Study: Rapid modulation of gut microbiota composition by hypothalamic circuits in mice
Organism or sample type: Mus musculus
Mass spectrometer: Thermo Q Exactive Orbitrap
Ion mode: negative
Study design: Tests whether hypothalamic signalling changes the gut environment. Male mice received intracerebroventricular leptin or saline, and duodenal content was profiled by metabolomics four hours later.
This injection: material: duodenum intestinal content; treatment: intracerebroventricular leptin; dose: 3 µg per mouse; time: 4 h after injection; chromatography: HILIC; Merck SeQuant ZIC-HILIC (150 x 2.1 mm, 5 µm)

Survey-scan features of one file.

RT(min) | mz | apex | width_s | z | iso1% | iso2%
3.73 | 88.0411 | 1.3e5 | 13 | - | - | -
3.73 | 63.9926 | 1.2e5 | 10 | - | - | -
3.73 | 268.0306 | 1.1e5 | 17 | - | - | -
3.73 | 398.1306 | 1.1e5 | 13 | - | - | -
3.73 | 762.4957 | 1.0e5 | 17 | - | - | -
3.73 | 492.2266 | 1.0e5 | 23 | - | - | -
3.73 | 485.1656 | 8.9e4 | 13 | - | - | -
3.73 | 107.9951 | 8.8e4 | 17 | - | - | -
3.73 | 392.1416 | 7.3e4 | 20 | - | - | -
3.73 | 202.0728 | 6.5e4 | 13 | - | - | -
3.73 | 734.4636 | 6.3e4 | 17 | - | - | -
3.73 | 138.8614 | 5.8e4 | 46 | - | - | -
3.73 | 122.0261 | 4.9e4 | 40 | - | - | -
3.73 | 62.9854 | 4.6e4 | 17 | - | - | -
3.73 | 286.0415 | 4.4e4 | 30 | - | - | -
3.73 | 161.0112 | 4.2e4 | 118 | - | - | -
3.73 | 143.0361 | 3.2e4 | 23 | - | - | -
3.73 | 228.9014 | 3.2e4 | 59 | - | - | -
3.73 | 90.9896 | 3.1e4 | 36 | - | - | -
3.73 | 208.0547 | 3.0e4 | 40 | - | - | -
3.73 | 139.0160 | 2.6e4 | 30 | - | - | -
3.79 | 304.0972 | 4.0e5 | 16 | - | - | -
3.79 | 378.1595 | 3.7e5 | 26 | 1 | 19 | -
3.79 | 367.0932 | 2.8e5 | 13 | - | - | -
3.79 | 444.2094 | 1.3e5 | 13 | - | - | -
3.79 | 335.1353 | 1.1e5 | 26 | - | - | -
3.79 | 176.0033 | 7.9e4 | 23 | - | - | -
3.79 | 181.9960 | 4.6e4 | 13 | - | - | -
3.79 | 90.9929 | 4.0e4 | 92 | - | - | -
3.79 | 146.0371 | 3.4e4 | 33 | - | - | -
3.79 | 228.9737 | 2.9e4 | 26 | - | - | -
3.79 | 173.0476 | 2.7e4 | 30 | - | - | -
3.84 | 228.9851 | 1.7e5 | 20 | - | - | -
3.84 | 340.0742 | 1.1e5 | 13 | - | - | -
3.84 | 333.0287 | 9.9e4 | 26 | - | - | -
3.84 | 403.1607 | 9.9e4 | 20 | - | - | -
3.84 | 332.0811 | 7.9e4 | 20 | - | - | -
3.84 | 803.3955 | 7.0e4 | 20 | - | - | -
3.84 | 140.9875 | 2.9e4 | 33 | - | - | -
3.90 | 514.2845 | 3.8e5 | 40 | - | - | -
3.90 | 393.0651 | 1.3e5 | 23 | - | - | -
3.90 | 142.0521 | 7.2e4 | 20 | - | - | -
3.90 | 142.9997 | 6.5e4 | 36 | - | - | -
3.90 | 717.4731 | 5.0e4 | 43 | - | - | -
3.90 | 467.3022 | 4.9e4 | 33 | - | - | -
3.90 | 361.1507 | 4.2e4 | 16 | - | - | -
3.90 | 136.0528 | 4.0e4 | 40 | - | - | -
3.90 | 131.0726 | 4.0e4 | 46 | - | - | -
3.90 | 136.0164 | 3.8e4 | 36 | - | - | -
3.90 | 327.2333 | 3.8e4 | 75 | - | - | -
3.90 | 119.0249 | 3.7e4 | 43 | - | - | -
3.90 | 79.9560 | 3.5e4 | 39 | - | - | -
3.90 | 178.0267 | 3.1e4 | 30 | - | - | -
3.90 | 160.8982 | 2.6e4 | 36 | - | - | -
3.95 | 147.0309 | 4.1e5 | 56 | 1 | 8 | -
3.95 | 306.1016 | 2.0e5 | 26 | - | - | -
3.95 | 229.0063 | 1.9e5 | 62 | - | - | -
3.95 | 498.3497 | 1.2e5 | 33 | - | - | -
3.95 | 313.0865 | 8.0e4 | 23 | - | - | -
3.95 | 647.3444 | 7.0e4 | 20 | - | - | -
3.95 | 373.1509 | 6.2e4 | 20 | - | - | -
3.95 | 673.4771 | 5.8e4 | 30 | - | - | -
3.95 | 497.9880 | 5.0e4 | 36 | - | - | -
4.01 | 499.3083 | 3.8e5 | 20 | - | - | -
4.01 | 498.3388 | 2.3e5 | 33 | - | - | -
4.01 | 499.3308 | 1.6e5 | 36 | - | - | -
4.01 | 349.1507 | 1.3e5 | 16 | - | - | -
4.01 | 543.2778 | 6.4e4 | 13 | - | - | -
4.01 | 183.0573 | 4.8e4 | 26 | - | - | -
4.01 | 497.9966 | 4.6e4 | 30 | - | - | -
4.01 | 277.5073 | 4.5e4 | 53 | - | - | -
4.01 | 179.0573 | 4.4e4 | 72 | - | - | -
4.01 | 151.0161 | 3.0e4 | 39 | - | - | -
4.06 | 258.9915 | 3.2e5 | 23 | 1 | 13 | -
4.06 | 124.5756 | 2.5e5 | 46 | - | - | -
4.06 | 118.0524 | 3.5e4 | 46 | - | - | -
4.06 | 295.2276 | 2.8e4 | 26 | - | - | -
4.11 | 502.2902 | 1.4e5 | 36 | - | - | -
4.11 | 176.0572 | 1.2e5 | 13 | - | - | -
4.11 | 507.2224 | 8.1e4 | 16 | - | - | -
4.11 | 124.8263 | 7.2e4 | 29 | - | - | -
4.17 | 484.2736 | 2.4e5 | 36 | 1 | 29 | -
4.17 | 244.9856 | 5.0e4 | 131 | - | - | -
4.17 | 91.0173 | 4.8e4 | 52 | - | - | -
4.22 | 394.1543 | 2.4e5 | 20 | 1 | 14 | -
4.22 | 329.0305 | 2.4e5 | 20 | - | - | -
4.22 | 173.0575 | 1.7e5 | 23 | - | - | -
4.22 | 209.0672 | 1.1e5 | 42 | - | - | -
4.22 | 373.1730 | 8.8e4 | 16 | - | - | -
4.22 | 494.3121 | 8.4e4 | 26 | - | - | -
4.28 | 512.2838 | 6.5e5 | 20 | - | - | -
4.28 | 512.2998 | 4.0e5 | 16 | - | - | -
4.28 | 226.0031 | 2.1e5 | 13 | - | - | -
4.28 | 259.0932 | 1.8e5 | 23 | - | - | -
4.28 | 91.0103 | 8.0e4 | 23 | - | - | -
4.28 | 194.1042 | 4.3e4 | 92 | - | - | -
4.33 | 128.0704 | 1.5e5 | 20 | - | - | -
4.33 | 405.1701 | 7.8e4 | 16 | - | - | -
4.33 | 758.3931 | 6.9e4 | 13 | - | - | -
4.33 | 730.3609 | 6.4e4 | 13 | - | - | -
4.33 | 128.3212 | 3.9e4 | 13 | - | - | -
4.33 | 191.0571 | 3.5e4 | 13 | - | - | -
4.39 | 515.2664 | 8.2e5 | 16 | - | - | -
4.39 | 212.0029 | 6.8e5 | 13 | - | - | -
4.39 | 716.3821 | 1.5e5 | 13 | - | - | -
4.39 | 478.2115 | 1.1e5 | 16 | - | - | -
4.39 | 527.2678 | 1.0e5 | 13 | - | - | -
4.39 | 334.0967 | 1.0e5 | 36 | - | - | -
4.39 | 765.3892 | 8.4e4 | 16 | - | - | -
4.39 | 253.0598 | 7.2e4 | 13 | - | - | -
4.44 | 217.0834 | 6.0e5 | 23 | - | - | -
4.44 | 528.2624 | 2.6e5 | 16 | 1 | 32 | -
4.44 | 556.3318 | 2.5e5 | 13 | 1 | 34 | -
4.44 | 769.5050 | 1.0e5 | 29 | - | - | -
4.44 | 280.0783 | 8.9e4 | 26 | - | - | -
4.44 | 545.2780 | 7.7e4 | 19 | - | - | -
4.44 | 266.0890 | 5.7e4 | 13 | - | - | -
4.44 | 261.1091 | 4.5e4 | 19 | - | - | -
4.44 | 229.0868 | 3.8e4 | 138 | - | - | -
4.50 | 218.0673 | 3.2e5 | 13 | - | - | -
4.50 | 255.9851 | 2.6e5 | 23 | - | - | -
4.50 | 302.0661 | 2.5e5 | 13 | - | - | -
4.50 | 103.0048 | 2.3e5 | 42 | - | - | -
4.50 | 410.1760 | 1.4e5 | 13 | - | - | -
4.50 | 371.1937 | 1.2e5 | 19 | - | - | -
4.50 | 771.5216 | 1.2e5 | 19 | 1 | 39 | -
4.50 | 511.2551 | 1.0e5 | 23 | - | - | -
4.50 | 304.0634 | 9.3e4 | 16 | - | - | -
4.50 | 376.1184 | 8.2e4 | 19 | - | - | -
4.50 | 521.2382 | 7.5e4 | 19 | - | - | -
4.50 | 416.1928 | 6.8e4 | 19 | - | - | -
4.50 | 406.1907 | 6.6e4 | 26 | - | - | -
4.50 | 377.1459 | 5.2e4 | 16 | - | - | -
4.50 | 126.9304 | 4.8e4 | 160 | - | - | -
4.50 | 378.1596 | 4.3e4 | 26 | - | - | -
4.50 | 79.9563 | 3.8e4 | 39 | - | - | -
4.55 | 171.0089 | 7.8e5 | 16 | - | - | -
4.55 | 225.0627 | 2.1e5 | 23 | - | - | -
4.55 | 195.9931 | 1.2e5 | 13 | - | - | -
4.55 | 251.0595 | 8.2e4 | 19 | - | - | -
4.55 | 422.1529 | 6.4e4 | 36 | - | - | -
4.55 | 351.1159 | 6.0e4 | 16 | - | - | -
4.55 | 333.1418 | 5.2e4 | 13 | - | - | -
4.60 | 773.5361 | 6.4e5 | 19 | 1 | 40 | -
4.60 | 775.5507 | 2.9e5 | 19 | 1 | 44 | 12
4.60 | 173.0058 | 2.9e5 | 16 | - | - | -
4.60 | 288.1200 | 2.8e5 | 16 | - | - | -
4.60 | 270.1456 | 2.4e5 | 16 | - | - | -
4.60 | 282.0664 | 1.6e5 | 16 | - | - | -
4.60 | 156.0313 | 1.1e5 | 19 | - | - | -
4.60 | 376.1439 | 8.2e4 | 26 | - | - | -
4.60 | 401.1457 | 8.0e4 | 16 | - | - | -
4.60 | 761.5369 | 7.6e4 | 23 | - | - | -
4.60 | 439.1612 | 6.9e4 | 23 | - | - | -
4.60 | 186.0781 | 6.4e4 | 39 | - | - | -
4.60 | 137.0255 | 5.4e4 | 19 | - | - | -
4.60 | 723.4986 | 5.0e4 | 39 | - | - | -
4.60 | 352.1078 | 4.1e4 | 29 | - | - | -
4.60 | 143.0362 | 3.4e4 | 29 | - | - | -
4.60 | 163.0161 | 3.3e4 | 39 | - | - | -
4.66 | 182.9828 | 4.1e5 | 88 | - | - | -
4.66 | 180.9822 | 4.0e5 | 20 | - | - | -
4.66 | 263.0381 | 3.2e5 | 16 | - | - | -
4.66 | 71.0139 | 3.1e5 | 16 | - | - | -
4.66 | 256.9775 | 1.8e5 | 26 | - | - | -
4.66 | 229.0058 | 1.8e5 | 23 | - | - | -
4.66 | 241.0470 | 1.5e5 | 16 | - | - | -
4.66 | 85.0300 | 8.9e4 | 65 | - | - | -
4.66 | 290.0813 | 8.2e4 | 20 | - | - | -
4.66 | 324.0968 | 8.1e4 | 23 | - | - | -
4.66 | 385.2097 | 7.9e4 | 20 | - | - | -
4.66 | 240.0645 | 7.8e4 | 13 | - | - | -
4.66 | 256.9859 | 7.4e4 | 23 | - | - | -
4.66 | 493.1434 | 6.8e4 | 13 | - | - | -
4.66 | 112.9830 | 6.7e4 | 33 | - | - | -
4.66 | 114.0209 | 5.6e4 | 49 | - | - | -
4.66 | 265.1476 | 5.5e4 | 65 | - | - | -
4.66 | 325.1845 | 4.6e4 | 56 | - | - | -
4.66 | 133.0519 | 4.3e4 | 46 | - | - | -
4.66 | 162.8951 | 4.0e4 | 43 | - | - | -
4.66 | 533.1656 | 3.6e4 | 23 | - | - | -
4.66 | 208.0547 | 3.6e4 | 29 | - | - | -
4.66 | 396.0911 | 2.8e4 | 16 | - | - | -
4.71 | 131.0362 | 8.3e5 | 20 | - | - | -
4.71 | 91.0018 | 6.0e5 | 69 | - | - | -
4.71 | 239.0775 | 5.1e5 | 20 | 1 | 9 | -
4.71 | 296.0810 | 3.9e5 | 20 | - | - | -
4.71 | 113.0258 | 3.6e5 | 20 | - | - | -
4.71 | 134.0485 | 3.6e5 | 56 | - | - | -
4.71 | 182.0467 | 2.4e5 | 39 | - | - | -
4.71 | 276.9885 | 2.4e5 | 20 | - | - | -
4.71 | 228.9826 | 2.1e5 | 141 | - | - | -
4.71 | 130.9312 | 1.6e5 | 46 | - | - | -
4.71 | 329.0820 | 1.6e5 | 36 | - | - | -
4.71 | 330.0241 | 1.4e5 | 52 | - | - | -
4.71 | 278.9857 | 1.4e5 | 16 | - | - | -
4.71 | 101.0255 | 1.4e5 | 23 | - | - | -
4.71 | 183.0052 | 1.3e5 | 29 | - | - | -
4.71 | 150.0362 | 1.3e5 | 62 | - | - | -
4.71 | 308.0813 | 1.0e5 | 26 | - | - | -
